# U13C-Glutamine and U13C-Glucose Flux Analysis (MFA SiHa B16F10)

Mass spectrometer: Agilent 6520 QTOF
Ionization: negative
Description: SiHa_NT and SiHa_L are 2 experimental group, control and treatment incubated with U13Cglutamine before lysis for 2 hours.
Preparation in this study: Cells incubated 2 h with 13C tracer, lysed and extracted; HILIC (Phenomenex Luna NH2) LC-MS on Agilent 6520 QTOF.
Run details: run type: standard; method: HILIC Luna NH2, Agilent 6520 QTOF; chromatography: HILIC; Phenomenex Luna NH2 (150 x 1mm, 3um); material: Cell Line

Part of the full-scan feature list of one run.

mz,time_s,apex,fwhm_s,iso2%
275.106,1199,1.6e3,9,-
476.931,1199,1.5e3,21,-
812.121,1199,1.5e3,23,-
243.487,1199,1.5e3,29,-
459.929,1199,1.4e3,24,-
207.983,1199,1.2e3,14,-
412.543,1199,1.1e3,5,-
276.937,1199,9.6e2,5,-
792.104,1200,1.4e3,19,-
575.089,1200,1.3e3,23,-
540.521,1200,1.2e3,27,-
525.517,1200,1.1e3,20,-
394.545,1200,1.1e3,10,-
530.029,1201,2.4e3,28,-
285.046,1201,2.2e3,11,-
536.900,1201,2.1e3,25,-
521.526,1201,2.1e3,28,-
530.540,1201,1.6e3,26,-
246.969,1201,1.5e3,17,-
533.521,1201,1.4e3,25,-
454.037,1201,1.2e3,15,-
411.552,1201,1.0e3,6,-
362.934,1202,2.4e3,17,-
395.551,1202,2.4e3,17,-
652.046,1202,1.5e3,23,-
666.047,1202,1.5e3,22,-
254.700,1202,1.3e3,8,-
816.098,1202,1.2e3,16,-
563.506,1202,1.2e3,28,-
479.066,1202,1.1e3,13,-
408.549,1202,1.0e3,13,-
315.023,1203,2.2e3,22,-
158.926,1203,2.2e3,10,-
325.523,1203,1.5e3,27,-
357.089,1203,1.5e3,29,-
446.540,1203,1.3e3,13,-
513.519,1203,1.1e3,29,-
275.881,1203,9.5e2,13,-
491.544,1204,2.1e3,27,-
405.556,1204,1.9e3,12,-
